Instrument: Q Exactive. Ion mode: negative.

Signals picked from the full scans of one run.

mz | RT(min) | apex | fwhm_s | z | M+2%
145.009 | 7.73 | 8.2e4 | 15 | - | -
208.035 | 7.73 | 7.6e4 | 23 | - | -
233.155 | 7.73 | 7.3e4 | 6 | - | -
172.958 | 7.73 | 7.3e4 | 9 | - | -
144.968 | 7.73 | 6.0e4 | 45 | - | -
147.024 | 7.73 | 5.6e4 | 8 | - | -
101.061 | 7.73 | 5.1e4 | 17 | - | -
333.047 | 7.73 | 4.6e4 | 13 | - | -
398.059 | 7.75 | 3.7e5 | 33 | 1 | -
416.069 | 7.75 | 1.5e5 | 26 | - | -
152.981 | 7.76 | 8.4e4 | 30 | - | -
652.083 | 7.76 | 5.0e4 | 15 | - | -
424.054 | 7.78 | 3.7e5 | 16 | - | -
137.941 | 7.78 | 5.4e4 | 14 | - | -
135.045 | 7.81 | 4.5e4 | 6 | - | -
324.066 | 7.83 | 1.1e5 | 22 | 1 | -
245.044 | 7.83 | 5.4e4 | 12 | - | -
71.014 | 7.83 | 5.0e5 | 18 | - | -
72.993 | 7.83 | 3.6e5 | 11 | - | -
382.064 | 7.83 | 1.3e5 | 27 | 1 | -
253.093 | 7.83 | 1.1e5 | 12 | - | -
81.046 | 7.83 | 7.6e4 | 14 | - | -
127.040 | 7.83 | 7.3e4 | 23 | - | -
171.042 | 7.83 | 5.6e4 | 11 | - | -
157.015 | 7.83 | 5.6e4 | 9 | - | -
523.075 | 7.83 | 5.1e4 | 22 | - | -
164.057 | 7.83 | 4.8e4 | 17 | - | -
246.026 | 7.83 | 4.7e4 | 9 | - | -
422.076 | 7.86 | 4.9e5 | 39 | - | -
468.105 | 7.86 | 3.5e5 | 14 | - | -
421.080 | 7.86 | 1.4e5 | 49 | - | -
135.945 | 7.86 | 1.1e5 | 45 | - | -
443.068 | 7.86 | 1.0e5 | 20 | - | -
96.970 | 7.86 | 6.6e4 | 36 | - | -
423.037 | 7.86 | 6.0e4 | 5 | - | -
410.060 | 7.86 | 5.9e4 | 33 | - | -
103.999 | 7.86 | 5.5e4 | 14 | - | -
213.002 | 7.86 | 5.5e4 | 8 | - | -
229.047 | 7.86 | 5.2e4 | 15 | - | -
672.107 | 7.86 | 5.0e4 | 17 | - | -
439.090 | 7.88 | 4.8e5 | 37 | - | -
470.105 | 7.88 | 2.4e5 | 14 | - | -
426.058 | 7.88 | 1.2e5 | 33 | - | -
229.036 | 7.88 | 5.2e4 | 18 | - | -
208.047 | 7.88 | 8.6e4 | 40 | - | -
403.062 | 7.88 | 7.3e4 | 25 | - | -
152.036 | 7.88 | 5.6e4 | 11 | - | -
441.090 | 7.91 | 2.9e5 | 40 | 1 | -
147.019 | 7.91 | 1.5e5 | 45 | - | -
423.042 | 7.91 | 1.0e5 | 18 | - | -
129.025 | 7.91 | 7.3e4 | 7 | - | -
330.048 | 7.94 | 6.7e5 | 24 | 1 | -
72.993 | 7.94 | 3.2e5 | 6 | - | -
219.176 | 7.94 | 2.3e5 | 48 | - | -
216.032 | 7.94 | 8.1e4 | 45 | - | -
100.041 | 7.94 | 5.1e4 | 8 | - | -
281.028 | 7.94 | 4.8e4 | 30 | - | -
427.055 | 7.96 | 5.6e5 | 42 | - | -
211.035 | 7.96 | 9.4e4 | 30 | - | -
185.112 | 7.96 | 7.8e4 | 39 | - | -
129.058 | 7.96 | 6.3e4 | 20 | - | -
305.016 | 7.96 | 6.0e4 | 18 | - | -
171.103 | 7.96 | 5.5e4 | 9 | - | -
156.031 | 7.96 | 5.3e4 | 8 | - | -
564.961 | 7.96 | 5.3e4 | 30 | - | -
426.071 | 7.98 | 2.9e5 | 45 | - | -
397.044 | 7.99 | 1.9e5 | 13 | - | -
394.044 | 7.99 | 1.2e5 | 30 | - | -
91.022 | 7.99 | 1.2e5 | 36 | - | -
436.055 | 7.99 | 5.8e4 | 15 | - | -
439.055 | 7.99 | 5.6e4 | 22 | - | -
281.016 | 7.99 | 5.3e4 | 10 | - | -
143.072 | 7.99 | 5.2e4 | 7 | - | -
85.004 | 7.99 | 5.2e4 | 6 | - | -
101.036 | 7.99 | 5.0e4 | 6 | - | -
235.046 | 7.99 | 4.5e4 | 7 | - | -
419.069 | 8.00 | 5.4e5 | 43 | - | -
428.058 | 8.00 | 9.5e4 | 27 | - | -
386.035 | 8.00 | 8.7e4 | 9 | - | -
173.001 | 8.01 | 6.3e5 | 9 | - | -
76.970 | 8.01 | 2.0e5 | 36 | - | -
399.043 | 8.01 | 1.9e5 | 12 | - | -
441.051 | 8.01 | 1.0e5 | 31 | - | -
191.029 | 8.01 | 9.6e4 | 33 | - | -
191.090 | 8.01 | 8.3e4 | 17 | - | -
149.034 | 8.01 | 7.3e4 | 42 | - | -
261.942 | 8.01 | 6.5e4 | 18 | - | -
425.039 | 8.01 | 6.2e4 | 21 | - | -
262.029 | 8.01 | 5.7e4 | 9 | - | -
332.063 | 8.01 | 5.1e4 | 19 | - | -
390.983 | 8.01 | 5.0e4 | 32 | - | -
527.107 | 8.01 | 5.0e4 | 10 | - | -
427.073 | 8.01 | 4.7e4 | 25 | - | -
369.032 | 8.01 | 4.6e4 | 9 | - | -
379.034 | 8.03 | 3.5e5 | 18 | 1 | 84
164.039 | 8.03 | 2.9e5 | 12 | - | -
172.999 | 8.03 | 2.8e5 | 18 | - | -
388.034 | 8.03 | 2.0e5 | 11 | 1 | -
286.026 | 8.03 | 9.8e4 | 7 | - | -
272.042 | 8.03 | 8.1e4 | 16 | - | -
